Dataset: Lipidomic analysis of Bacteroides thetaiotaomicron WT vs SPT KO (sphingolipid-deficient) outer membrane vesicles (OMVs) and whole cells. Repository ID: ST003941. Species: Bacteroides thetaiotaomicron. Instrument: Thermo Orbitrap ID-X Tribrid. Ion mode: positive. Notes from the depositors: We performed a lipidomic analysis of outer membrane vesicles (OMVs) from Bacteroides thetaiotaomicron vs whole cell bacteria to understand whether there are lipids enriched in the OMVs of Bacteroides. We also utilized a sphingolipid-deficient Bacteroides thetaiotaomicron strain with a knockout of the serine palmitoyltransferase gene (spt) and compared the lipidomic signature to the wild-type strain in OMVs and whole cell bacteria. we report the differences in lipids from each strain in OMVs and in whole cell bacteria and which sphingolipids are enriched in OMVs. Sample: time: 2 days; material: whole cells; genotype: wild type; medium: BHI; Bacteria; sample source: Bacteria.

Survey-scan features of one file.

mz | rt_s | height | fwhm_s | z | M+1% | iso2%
417.336 | 316 | 8.1e4 | 4 | 1 | 31 | -
457.329 | 317 | 3.3e5 | 2 | 1 | 31 | -
309.276 | 317 | 9.1e4 | 4 | 1 | 22 | -
713.490 | 317 | 7.9e4 | 3 | 1 | 39 | -
284.295 | 318 | 7.5e4 | 3 | 1 | 29 | -
435.368 | 318 | 1.6e5 | 3 | 1 | 27 | -
391.342 | 318 | 3.5e5 | 3 | 1 | 24 | -
239.149 | 318 | 9.5e4 | 2 | - | - | -
349.166 | 319 | 2.4e5 | 3 | - | - | -
281.179 | 319 | 2.0e5 | 3 | - | - | -
578.437 | 319 | 2.0e5 | 6 | 2 | 64 | -
363.182 | 319 | 1.6e5 | 3 | - | - | -
341.200 | 319 | 1.0e5 | 3 | 1 | 21 | -
299.189 | 319 | 8.5e4 | 3 | - | - | -
485.141 | 319 | 7.8e4 | 3 | - | - | -
786.513 | 320 | 1.1e5 | 4 | 1 | 40 | -
369.298 | 321 | 1.1e5 | 3 | 1 | 15 | -
353.303 | 323 | 5.1e5 | 3 | 1 | 18 | -
684.427 | 324 | 1.3e5 | 3 | 1 | 40 | -
340.394 | 324 | 7.8e4 | 2 | - | - | -
381.261 | 326 | 1.0e5 | 4 | 1 | 23 | -
798.513 | 326 | 1.9e5 | 4 | 1 | 43 | 11
385.235 | 327 | 2.1e5 | 5 | 1 | 25 | -
363.253 | 328 | 9.1e4 | 4 | 1 | 31 | -
313.250 | 330 | 8.1e4 | 3 | 1 | 22 | -
607.458 | 331 | 2.1e5 | 7 | 2 | 64 | -
454.851 | 332 | 8.1e4 | 20 | - | - | -
665.487 | 332 | 2.0e5 | 3 | 1 | 42 | 10
250.178 | 334 | 2.8e5 | 3 | 1 | 14 | -
424.283 | 334 | 2.1e5 | 3 | 1 | 22 | -
406.293 | 334 | 1.8e5 | 3 | 1 | 24 | -
266.173 | 334 | 1.8e5 | 3 | 1 | 19 | -
242.211 | 334 | 1.7e5 | 3 | 1 | 14 | -
444.380 | 334 | 1.3e5 | 3 | 1 | 28 | -
793.628 | 334 | 9.4e4 | 2 | 1 | 57 | -
474.884 | 334 | 8.5e4 | 19 | - | - | -
362.303 | 334 | 2.2e5 | 3 | 1 | 20 | -
243.195 | 334 | 1.1e5 | 3 | - | - | -
798.513 | 335 | 1.6e5 | 3 | 1 | 42 | -
698.443 | 337 | 4.5e5 | 3 | 1 | 37 | 6
800.529 | 337 | 3.5e5 | 5 | 1 | 43 | 13
636.424 | 337 | 1.7e5 | 6 | 1 | 40 | 10
611.114 | 338 | 9.7e4 | 4 | 1 | 21 | -
363.182 | 339 | 4.0e5 | 3 | 1 | 19 | -
295.194 | 339 | 3.9e5 | 3 | 1 | 19 | -
377.198 | 339 | 2.1e5 | 3 | 1 | 22 | -
431.169 | 339 | 1.9e5 | 3 | 1 | 21 | -
507.155 | 339 | 1.8e5 | 3 | 1 | 22 | -
327.221 | 339 | 1.8e5 | 3 | 1 | 18 | -
445.185 | 339 | 1.7e5 | 3 | 1 | 21 | -
439.168 | 339 | 1.7e5 | 3 | 1 | 26 | -
425.153 | 339 | 1.6e5 | 3 | 1 | 23 | -
355.216 | 339 | 1.4e5 | 3 | 1 | 23 | -
313.205 | 339 | 1.1e5 | 3 | 1 | 24 | -
535.128 | 339 | 9.5e4 | 4 | - | - | -
499.157 | 339 | 9.3e4 | 3 | 1 | 31 | -
641.404 | 339 | 9.0e4 | 2 | - | - | -
543.127 | 339 | 8.5e4 | 3 | - | - | -
354.232 | 339 | 7.6e4 | 3 | 1 | 25 | -
573.417 | 339 | 7.5e4 | 2 | 1 | 35 | -
493.140 | 339 | 1.3e5 | 3 | 1 | 22 | -
555.332 | 339 | 1.2e5 | 2 | 1 | 32 | -
549.144 | 339 | 8.1e4 | 4 | 1 | 28 | -
521.171 | 339 | 8.0e4 | 4 | 1 | 33 | -
551.435 | 339 | 8.0e4 | 2 | 1 | 30 | -
513.172 | 339 | 7.8e4 | 3 | - | - | -
703.375 | 339 | 7.4e4 | 2 | 1 | 36 | -
519.261 | 339 | 2.8e5 | 3 | 1 | 33 | -
949.587 | 339 | 1.6e5 | 2 | 1 | 54 | 21
506.340 | 339 | 8.8e4 | 2 | 1 | 29 | -
591.404 | 340 | 2.9e5 | 3 | 1 | 38 | 6
363.172 | 340 | 1.6e5 | 2 | 1 | 22 | -
581.232 | 340 | 1.2e5 | 3 | 1 | 37 | -
573.266 | 340 | 1.1e5 | 3 | 1 | 31 | -
328.321 | 340 | 7.6e4 | 4 | 1 | 23 | -
409.256 | 341 | 1.6e5 | 2 | 1 | 24 | -
663.386 | 341 | 1.0e5 | 5 | 2 | 71 | -
577.297 | 341 | 7.6e4 | 3 | 1 | 32 | -
667.502 | 341 | 3.1e5 | 4 | 1 | 36 | 9
665.487 | 341 | 1.3e5 | 3 | 1 | 34 | -
828.524 | 341 | 9.5e4 | 3 | 1 | 40 | 16
812.529 | 342 | 2.3e5 | 8 | 1 | 45 | -
228.196 | 342 | 5.2e5 | 3 | 1 | 13 | -
250.178 | 342 | 3.3e5 | 3 | 1 | 12 | -
266.173 | 342 | 2.3e5 | 3 | 1 | 11 | -
424.283 | 342 | 1.5e5 | 3 | 1 | 31 | -
793.628 | 342 | 1.3e5 | 2 | 1 | 50 | -
242.211 | 342 | 1.1e5 | 3 | 1 | 21 | -
243.196 | 342 | 1.0e5 | 3 | 1 | 16 | 23
226.180 | 342 | 8.5e4 | 5 | 1 | 16 | -
362.303 | 343 | 2.5e5 | 3 | 1 | 20 | -
444.380 | 343 | 1.4e5 | 3 | 1 | 23 | -
244.191 | 343 | 1.3e5 | 3 | 1 | 17 | -
696.526 | 343 | 8.7e4 | 3 | 1 | 32 | -
339.287 | 343 | 7.6e4 | 2 | - | - | -
636.479 | 343 | 1.9e5 | 8 | 2 | 67 | -
652.500 | 343 | 8.6e4 | 3 | 1 | 36 | -
284.295 | 344 | 2.0e5 | 3 | 1 | 25 | -
406.329 | 345 | 1.5e5 | 2 | 1 | 27 | -
338.342 | 345 | 1.1e5 | 3 | 1 | 23 | -
323.292 | 345 | 1.2e5 | 4 | 1 | 21 | -
324.893 | 345 | 1.3e5 | 91 | - | - | -
783.466 | 345 | 8.0e4 | 10 | - | - | -
310.936 | 347 | 1.6e5 | 175 | - | - | -
676.503 | 347 | 1.2e5 | 3 | 1 | 41 | -
406.896 | 347 | 1.1e5 | 77 | - | - | -
711.506 | 347 | 1.1e5 | 3 | 2 | 65 | -
381.298 | 348 | 1.7e5 | 3 | 1 | 24 | -
689.493 | 348 | 1.2e5 | 3 | 2 | 83 | -
636.424 | 349 | 1.8e5 | 6 | 1 | 33 | -
667.479 | 349 | 1.3e5 | 3 | 2 | 96 | -
645.466 | 349 | 1.9e5 | 3 | 2 | 67 | -
623.453 | 350 | 1.7e5 | 3 | 2 | 70 | -
566.476 | 350 | 9.1e4 | 4 | 1 | 38 | -
601.440 | 351 | 2.2e5 | 3 | 2 | 54 | -
579.427 | 351 | 1.9e5 | 3 | 2 | 68 | -
557.414 | 352 | 1.8e5 | 3 | 2 | 64 | -
629.474 | 352 | 1.1e5 | 4 | 1 | 41 | -
385.214 | 352 | 9.5e4 | 2 | 1 | 23 | -
814.545 | 353 | 5.5e5 | 6 | 1 | 45 | 13
335.292 | 353 | 2.1e5 | 4 | 1 | 20 | -
535.400 | 353 | 1.5e5 | 3 | 2 | 68 | -
371.101 | 353 | 1.0e5 | 3 | - | - | -
554.176 | 353 | 9.2e4 | 2 | 1 | 43 | -
513.387 | 354 | 1.1e5 | 3 | 2 | 69 | -
491.374 | 354 | 8.4e4 | 3 | 2 | 64 | -
332.292 | 354 | 4.0e5 | 3 | 1 | 23 | -
341.305 | 355 | 2.8e5 | 2 | 1 | 20 | -
359.316 | 355 | 2.1e5 | 3 | 1 | 19 | -
785.482 | 355 | 1.0e5 | 5 | 1 | 48 | -
826.545 | 355 | 2.4e5 | 6 | 1 | 51 | 13
665.500 | 355 | 1.7e5 | 8 | 2 | 86 | -
338.909 | 356 | 1.9e5 | 78 | - | - | -
491.292 | 356 | 2.3e5 | 3 | 1 | 34 | -
468.867 | 356 | 1.5e5 | 77 | 1 | 12 | -
788.610 | 357 | 7.8e4 | 3 | 1 | 43 | -
343.210 | 357 | 1.1e5 | 14 | - | - | -
578.476 | 357 | 1.9e5 | 4 | 1 | 33 | -
744.584 | 358 | 8.9e4 | 2 | 1 | 41 | -
700.557 | 359 | 8.9e4 | 3 | 1 | 43 | -
703.500 | 359 | 7.8e4 | 4 | 1 | 55 | -
656.531 | 359 | 8.7e4 | 3 | 1 | 38 | -
641.474 | 359 | 7.4e4 | 11 | - | - | -
622.408 | 360 | 9.6e4 | 3 | 1 | 45 | -
690.518 | 360 | 1.3e5 | 3 | 1 | 40 | -
368.425 | 361 | 4.0e5 | 3 | 1 | 26 | -
797.482 | 361 | 1.8e5 | 4 | 1 | 59 | -
594.413 | 362 | 1.0e5 | 3 | 1 | 26 | -
332.892 | 362 | 1.5e5 | 103 | - | - | -
652.455 | 363 | 4.8e5 | 4 | 1 | 35 | 7
519.406 | 364 | 9.6e4 | 7 | 2 | 57 | -
709.513 | 364 | 7.5e4 | 3 | 1 | 42 | -
694.521 | 366 | 3.4e5 | 13 | 1 | 29 | 4
429.240 | 366 | 8.6e4 | 3 | 1 | 29 | -
866.507 | 366 | 8.2e4 | 3 | 1 | 48 | -
279.159 | 366 | 7.8e4 | 3 | 1 | 19 | -
850.542 | 366 | 7.7e4 | 3 | 1 | 41 | -
636.424 | 367 | 1.4e5 | 3 | 1 | 35 | -
409.293 | 367 | 1.2e5 | 4 | 1 | 26 | -
358.308 | 367 | 2.3e5 | 2 | 1 | 20 | -
336.326 | 367 | 2.3e5 | 3 | 1 | 25 | -
578.476 | 367 | 2.0e5 | 3 | 1 | 34 | -
558.509 | 367 | 8.6e4 | 4 | 1 | 40 | -
377.248 | 368 | 4.7e5 | 2 | 1 | 18 | -
580.491 | 368 | 3.2e5 | 4 | 1 | 38 | 7
369.352 | 368 | 2.6e5 | 3 | 1 | 24 | -
695.023 | 368 | 1.4e5 | 6 | - | - | -
643.489 | 369 | 3.1e5 | 4 | 1 | 43 | 11
826.545 | 370 | 7.4e4 | 3 | - | - | -
799.497 | 371 | 1.2e5 | 7 | 1 | 43 | -
575.434 | 371 | 1.7e5 | 3 | 1 | 41 | -
597.416 | 371 | 8.9e4 | 3 | 1 | 39 | -
592.491 | 372 | 2.5e5 | 7 | 1 | 44 | 6
680.450 | 372 | 1.1e5 | 3 | 1 | 38 | -
371.316 | 372 | 1.0e5 | 3 | 1 | 20 | -
393.298 | 372 | 1.4e5 | 2 | 1 | 20 | -
626.385 | 372 | 1.0e5 | 4 | 1 | 36 | -
570.509 | 372 | 8.0e4 | 7 | 1 | 42 | -
697.540 | 373 | 1.0e5 | 7 | - | - | -
364.908 | 373 | 8.0e4 | 78 | - | - | -
478.368 | 374 | 2.2e5 | 3 | 1 | 33 | -
636.424 | 374 | 1.2e5 | 7 | - | - | -
483.324 | 374 | 8.6e4 | 3 | 1 | 33 | -
442.868 | 374 | 7.9e4 | 41 | - | - | -
282.204 | 377 | 1.3e5 | 160 | - | - | -
717.516 | 377 | 1.2e5 | 6 | 1 | 37 | -
733.481 | 377 | 8.5e4 | 7 | - | - | -
461.255 | 377 | 3.5e5 | 13 | 1 | 24 | -
655.490 | 377 | 8.2e4 | 9 | - | - | -
548.427 | 378 | 1.3e5 | 7 | 2 | 60 | -
386.864 | 379 | 1.1e5 | 77 | - | - | -
707.534 | 379 | 5.4e5 | 6 | 1 | 38 | 8
773.427 | 379 | 1.8e5 | 3 | 1 | 40 | -
513.397 | 379 | 1.6e5 | 3 | 1 | 25 | -
790.454 | 379 | 1.4e5 | 3 | 1 | 37 | -
723.542 | 379 | 1.1e5 | 9 | 2 | 95 | -
427.282 | 380 | 2.4e5 | 12 | 1 | 28 | -
757.450 | 380 | 1.3e5 | 3 | 1 | 43 | -
657.505 | 381 | 2.3e5 | 4 | 1 | 40 | 9
405.300 | 381 | 1.2e5 | 10 | 1 | 33 | -
